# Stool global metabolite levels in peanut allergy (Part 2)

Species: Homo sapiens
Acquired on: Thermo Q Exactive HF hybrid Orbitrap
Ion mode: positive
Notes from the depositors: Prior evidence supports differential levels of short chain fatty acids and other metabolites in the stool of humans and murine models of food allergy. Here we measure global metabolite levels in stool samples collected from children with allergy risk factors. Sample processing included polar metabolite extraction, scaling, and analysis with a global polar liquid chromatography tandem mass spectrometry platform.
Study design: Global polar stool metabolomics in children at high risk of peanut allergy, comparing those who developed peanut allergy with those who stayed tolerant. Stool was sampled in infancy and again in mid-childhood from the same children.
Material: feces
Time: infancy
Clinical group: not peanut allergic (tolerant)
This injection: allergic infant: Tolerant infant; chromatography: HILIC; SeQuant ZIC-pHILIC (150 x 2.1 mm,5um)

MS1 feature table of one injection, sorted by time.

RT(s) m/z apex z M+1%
184 449.6237 2.0e6 3 48
184 508.3255 1.6e6 3 64
184 537.6758 1.0e6 3 93
184 319.1898 8.7e5 1 24
186 555.3528 1.8e6 2 54
188 577.3678 2.5e6 2 59
188 599.3796 2.4e6 2 50
188 464.2997 2.1e6 3 50
188 533.3401 1.8e6 2 41
188 199.1807 1.7e6 1 8
188 320.2066 1.6e6 - -
188 434.9489 1.2e6 3 54
188 305.2113 1.1e6 1 22
188 467.3031 9.1e5 2 53
188 784.4907 8.6e5 1 31
190 225.1962 3.9e6 1 10
190 401.2623 2.4e6 2 36
190 229.1371 1.4e6 1 13
192 652.4117 3.3e7 1 16
192 357.2357 1.2e7 1 3
192 696.4379 6.5e6 1 30
192 379.2488 6.0e6 2 27
192 408.3109 4.8e6 1 19
192 272.1856 2.9e6 - -
192 570.3176 2.1e6 1 32
192 740.4634 1.9e6 1 36
192 335.2223 1.9e6 2 31
192 493.6499 1.8e6 3 74
192 511.3276 1.6e6 2 37
192 187.1266 1.4e6 - -
192 423.2744 1.2e6 2 36
192 489.3149 1.0e6 2 59
194 564.3590 1.7e8 1 22
194 608.3852 9.2e7 1 20
194 213.1597 1.9e7 1 6
194 391.2843 2.8e6 1 16
194 357.7373 2.6e6 - -
194 464.3008 2.2e6 3 50
194 445.2875 1.2e6 2 34
194 555.8577 9.4e5 - -
194 348.2743 9.2e5 1 25
194 467.2996 8.6e5 2 56
196 171.1492 1.3e7 1 6
198 210.1124 1.8e6 1 15
198 422.3102 9.7e5 1 31
200 520.3329 2.4e8 1 21
200 439.2800 4.0e6 1 23
200 342.2276 3.6e6 1 16
200 536.3311 2.3e6 1 28
200 525.2874 2.0e6 1 29
200 569.3126 1.3e6 - -
202 476.3065 3.2e8 1 20
202 357.2783 1.2e7 1 16
202 785.5913 6.7e6 1 43
202 481.2625 2.4e6 1 23
202 437.2355 1.6e6 1 22
202 802.6172 1.5e6 1 52
202 375.2892 1.0e6 1 26
202 213.1233 9.5e5 1 11
202 89.0593 9.2e5 - -
204 432.2803 3.0e8 1 19
204 410.3263 3.8e7 1 16
204 595.3482 5.3e6 1 36
204 221.0744 2.2e6 1 12
204 215.1755 1.5e6 - -
204 415.2526 1.3e6 1 24
204 249.1597 1.1e6 - -
206 388.2539 1.8e8 1 14
206 593.3332 3.7e7 1 22
206 328.2119 2.4e6 1 24
206 371.2271 1.2e6 1 24
208 245.1859 6.0e6 1 9
208 425.2644 4.0e6 1 18
208 203.1179 2.5e6 - -
208 354.2018 9.1e5 - -
210 591.3181 4.3e7 1 23
210 344.2279 3.7e7 1 7
210 201.1599 1.1e7 1 6
210 578.3379 1.3e6 1 25
210 372.1922 1.1e6 1 19
210 157.1338 1.0e6 - -
212 300.2018 1.0e7 1 6
212 180.1021 5.0e6 1 7
212 424.3063 3.5e6 1 20
212 534.3116 3.1e6 1 28
212 423.2510 1.2e6 1 32
212 346.2587 9.7e5 - -
214 326.1963 1.1e8 1 16
214 383.2178 2.8e7 1 9
214 446.2601 1.0e7 - -
214 357.2382 8.3e6 1 11
214 490.2864 7.1e6 1 11
214 319.1654 3.6e6 1 12
214 256.1755 3.1e6 - -
214 423.2487 1.9e6 1 21
214 407.2788 1.7e6 1 27
214 397.2339 1.5e6 1 15
214 240.1595 1.4e6 - -
214 308.1858 1.0e6 - -
214 373.1864 1.0e6 1 18
214 607.3150 1.0e6 - -
214 239.1490 9.7e5 1 19
215 426.3214 3.4e7 1 14
215 231.1705 1.4e7 1 6
215 402.2333 5.6e6 1 14
215 373.2737 4.3e6 1 13
215 355.2631 3.5e6 1 19
215 654.4588 2.0e6 1 48
215 196.1447 9.7e5 - -
215 609.3293 9.4e5 1 39
217 187.1442 1.8e7 1 6
217 358.2077 2.7e6 1 10
217 522.2458 2.4e6 1 21
217 263.1389 1.2e6 1 18
217 307.1655 1.1e6 1 15
219 184.0607 5.2e6 1 6
225 212.1494 2.4e6 1 7
225 522.2468 1.5e6 - -
225 229.1438 1.0e6 - -
225 520.3349 1.0e6 - -
227 268.1655 4.3e7 1 9
227 442.3175 1.1e6 1 21
227 442.3146 9.7e5 1 25
229 261.1234 1.4e7 1 8
229 114.0917 5.7e6 1 3
229 195.1229 4.9e6 - -
231 146.1178 2.2e6 1 6
231 182.1290 1.3e6 1 7
233 173.1286 4.2e7 1 6
233 132.1021 4.2e6 1 5
233 188.1284 1.9e6 1 7
233 145.0974 1.1e6 - -
234 235.1078 1.4e6 1 9
236 254.1500 1.8e8 1 13
236 339.2017 1.5e6 1 15
236 195.1132 1.2e6 - -
238 152.0707 4.5e7 1 6
238 169.0974 1.1e6 - -
238 383.2187 1.0e6 - -
238 167.9939 8.9e5 - -
241 276.1315 1.3e6 1 11
241 183.1131 9.4e5 - -
243 243.1341 3.7e6 1 7
243 276.1324 1.2e6 1 12
245 225.1236 1.3e6 1 10
245 210.1128 8.6e5 - -
248 80.0501 3.8e6 1 5
250 100.0762 1.6e8 1 6
250 151.0967 3.2e6 1 6
250 199.1444 2.1e6 1 10
253 168.1233 3.3e6 1 6
256 269.1607 2.2e6 - -
262 217.1548 9.3e6 1 4
262 215.1393 2.6e6 1 7
262 212.0953 2.2e6 - -
262 86.0607 1.6e6 - -
262 159.1131 1.5e6 - -
262 229.1440 8.6e5 1 10
263 118.0865 5.2e7 1 3
263 196.0640 1.9e6 1 6
263 187.1079 1.1e6 - -
263 192.0691 1.1e6 1 9
265 229.1549 1.1e7 1 6
265 200.0919 1.2e6 1 9
266 131.0817 5.2e6 - -
266 200.0921 1.2e6 1 9
268 160.0971 1.4e6 - -
271 248.1139 9.9e5 1 15
272 89.0715 3.6e6 - -
272 174.1127 1.8e6 - -
278 83.0610 1.1e6 - -
278 144.9824 1.1e6 - -
281 235.0545 4.7e6 1 13
281 199.1079 2.9e6 - -
281 235.1819 2.7e6 1 21
281 339.2034 1.4e6 1 18
282 469.2284 3.0e6 - -
282 257.1007 2.3e6 - -
282 110.0714 1.2e6 - -
284 236.1179 8.5e6 - -
284 469.2314 3.2e6 1 26
285 235.1190 1.3e9 1 13
287 234.2643 1.2e6 - -
287 235.9785 1.1e6 - -
289 235.0524 3.9e6 - -
289 83.0610 9.2e5 - -
289 235.0813 8.9e5 - -
290 235.1845 4.4e6 - -
292 154.0977 3.8e6 1 8
292 460.2288 2.8e6 1 24
292 80.0501 2.8e6 - -
295 235.0525 3.5e6 - -
296 209.0922 8.4e6 - -
298 226.1187 9.9e7 1 8
298 160.0971 1.6e6 - -
298 229.1185 9.1e5 - -
301 489.2568 8.9e6 1 14
301 153.0661 3.5e6 1 6
301 490.2580 1.5e6 1 17
301 145.0975 1.4e6 - -
303 174.1128 2.6e6 - -
303 69.0455 2.6e6 - -
305 126.0553 1.9e6 - -
305 172.0971 1.6e6 - -
305 237.1258 1.5e6 - -
307 157.0975 9.6e5 - -
308 256.1430 2.5e6 - -
308 174.1240 1.2e6 - -
311 509.2823 3.8e6 1 21
311 255.0731 1.6e6 1 14
311 235.0553 1.4e6 - -
311 255.2209 1.2e6 1 19
311 235.1862 1.0e6 - -
313 255.1452 4.9e8 1 12
313 238.1185 1.3e8 1 10
313 195.1130 7.1e6 1 8
313 509.2848 4.1e6 1 22
313 531.2636 1.7e6 1 27
313 483.2947 8.9e5 1 25
315 116.0709 2.7e7 - -
315 185.0923 1.5e6 - -
315 270.1538 8.6e5 - -
316 255.2182 1.7e6 1 14
318 143.0818 3.3e6 - -
318 256.1435 2.8e6 - -
318 531.2679 1.7e6 1 27
319 255.0707 1.8e6 - -
321 277.1270 7.7e6 1 7
321 489.2585 2.7e6 - -
321 252.1095 8.6e5 - -
324 235.0559 9.0e5 - -
326 203.1393 7.3e6 1 6
326 251.1141 4.8e6 1 9
326 388.1850 1.4e6 1 24
328 195.0767 3.1e6 1 9
328 186.0764 1.6e6 - -
328 388.1878 1.4e6 1 24
333 212.1030 3.6e7 1 6
333 376.1404 8.6e5 - -
334 233.1500 6.9e6 1 5
334 148.0971 2.0e6 - -
334 233.1039 1.2e6 1 14
335 124.0396 3.4e7 1 3
335 229.1547 8.7e6 - -
335 240.0865 3.2e6 1 4
335 168.0658 2.0e6 1 6
335 192.0657 1.3e6 1 11
335 242.1136 1.3e6 - -
339 277.1278 1.4e6 - -
339 227.0404 8.9e5 1 9
340 113.0713 1.8e7 - -
345 227.1029 2.4e8 1 11
345 209.0923 2.4e7 1 6
345 241.1183 7.2e6 - -
345 269.1617 9.2e5 - -
347 215.1393 5.0e6 1 7
347 453.1987 4.5e6 1 11
347 249.0847 3.9e6 1 4
347 231.1340 2.7e6 - -
347 244.1181 2.5e6 1 9
347 269.1604 9.9e5 - -
347 227.1650 9.6e5 1 11
347 228.1009 9.3e5 - -
347 181.0974 9.3e5 - -
357 190.1076 1.9e7 - -
357 170.0814 7.8e6 - -
358 134.0814 4.1e7 1 3
358 116.0710 2.3e7 1 2
358 155.0817 1.7e7 1 3
361 178.0536 4.0e6 - -
364 180.0658 5.9e6 1 4
364 228.0869 1.0e6 1 9
365 154.0501 5.4e6 1 4
367 170.0484 7.8e6 - -
368 189.1236 1.3e7 - -
368 203.1029 6.5e6 - -
368 253.1298 2.7e6 1 5
368 380.2049 8.5e5 1 25
369 200.0921 3.9e6 1 5
371 160.0970 7.0e7 1 7
371 100.0763 3.5e7 1 4
371 213.0872 1.8e7 1 4
371 172.0971 2.7e6 1 5
371 187.1082 9.0e5 1 7
372 187.0830 1.8e6 - -
372 142.0866 1.4e6 - -
375 99.0559 2.2e6 - -
375 300.1559 1.3e6 1 12
377 186.0766 1.1e6 - -
381 167.0453 2.5e7 1 6
381 260.1606 2.4e6 1 6
385 220.1182 2.2e7 1 5
385 217.1186 8.2e6 1 3
385 219.1342 8.0e6 - -
385 186.1128 2.8e6 1 3
387 136.0620 1.5e7 1 2
387 519.2676 1.4e6 1 23
387 204.1234 1.3e6 - -
387 231.1131 1.3e6 - -
390 128.0710 3.6e6 - -
391 251.1146 8.8e5 - -
393 176.0919 1.7e7 1 4
393 209.1035 1.2e7 1 3
393 148.0969 1.2e7 1 3
393 131.0707 1.7e6 - -
393 140.0709 1.6e6 1 3
395 188.0919 1.5e7 1 4
395 90.0556 1.5e6 - -
395 242.1013 8.6e5 1 11
397 137.0460 1.2e7 1 2
397 132.0658 9.6e6 1 2
397 206.1027 3.0e6 1 3
397 126.0224 1.2e6 - -
400 168.0327 6.3e6 1 2
400 505.2511 1.3e6 1 21
401 171.0766 6.3e7 1 7
401 166.0726 1.9e7 1 3
401 240.0868 3.1e6 1 4
401 215.1030 2.2e6 1 6
401 189.0873 1.2e6 - -
401 256.1299 1.1e6 1 8
401 173.0923 9.7e5 1 6
403 176.1283 5.9e6 1 4
406 86.0607 8.5e6 1 2
406 178.1076 2.7e6 - -
406 159.0767 1.6e6 - -
407 146.0813 3.0e7 1 4
407 156.0658 2.6e6 1 5
407 185.1110 9.5e5 - -
407 114.0554 8.8e5 - -
410 143.0816 3.8e7 1 6
410 158.0814 6.2e6 1 3
410 101.0715 2.4e6 - -
410 505.2520 1.2e6 1 20
411 141.0352 8.8e5 - -
416 239.1140 1.7e6 1 11
417 162.0762 7.8e6 1 4
419 154.0501 1.8e6 1 7
419 141.0965 1.4e6 1 8
422 115.0869 7.6e6 1 2
422 131.0818 1.2e6 - -
422 103.0548 1.0e6 - -
422 171.1129 9.6e5 1 10
423 141.0659 3.4e8 1 7
423 166.0864 2.3e8 1 10
423 120.0810 3.1e7 1 4
423 176.1135 1.8e7 - -
423 142.0633 1.7e6 - -
423 126.0666 1.3e6 - -
425 141.0354 1.5e6 1 7
425 129.1049 8.9e5 - -
425 166.0472 8.8e5 1 12
426 164.0921 3.3e6 - -
426 164.0744 1.4e6 1 3
426 158.0926 1.3e6 1 8
429 141.0356 1.2e6 1 8
430 144.0656 6.8e6 1 3
431 137.0459 9.6e6 1 2
431 217.1185 1.1e6 - -
433 190.1076 3.8e6 1 4
434 195.0879 8.2e6 1 3
434 215.1395 8.6e5 1 7
435 235.1807 5.2e6 - -
437 205.1187 1.3e6 - -
437 372.1849 8.8e5 1 19
438 174.0763 2.2e7 1 5
440 112.0511 1.1e6 - -
442 132.0660 4.0e6 1 3
442 208.1184 1.4e6 - -
442 253.1300 1.3e6 1 7
444 172.0971 2.5e6 - -
444 215.1031 2.0e6 1 6
444 183.0768 1.2e6 - -
444 189.0873 1.1e6 - -
445 235.1191 1.4e6 - -
448 182.0676 3.4e6 1 3
449 303.1552 1.4e7 1 4
452 140.0707 1.2e7 1 4
455 176.0919 9.8e6 1 3
455 132.1293 1.5e6 - -
456 158.0814 9.6e6 1 3
456 132.0743 1.6e6 1 9
458 132.1021 3.5e8 1 7
458 119.0165 4.7e6 1 2
459 137.0268 5.3e7 1 3
459 268.1212 4.3e6 1 7
459 144.1022 2.4e6 - -
461 132.1298 1.5e6 - -
462 132.1299 1.6e6 3 12
464 206.1025 1.1e7 1 3
465 198.0875 2.1e7 1 3
465 339.1664 2.0e7 1 4
465 186.0875 1.9e7 1 2
465 346.1399 4.8e6 1 8
465 294.1188 3.0e6 1 9
465 168.0659 1.6e6 1 7
465 215.1031 1.3e6 1 8
467 230.1139 5.0e6 1 4
467 294.1179 3.9e6 1 7
467 162.1128 1.7e6 - -
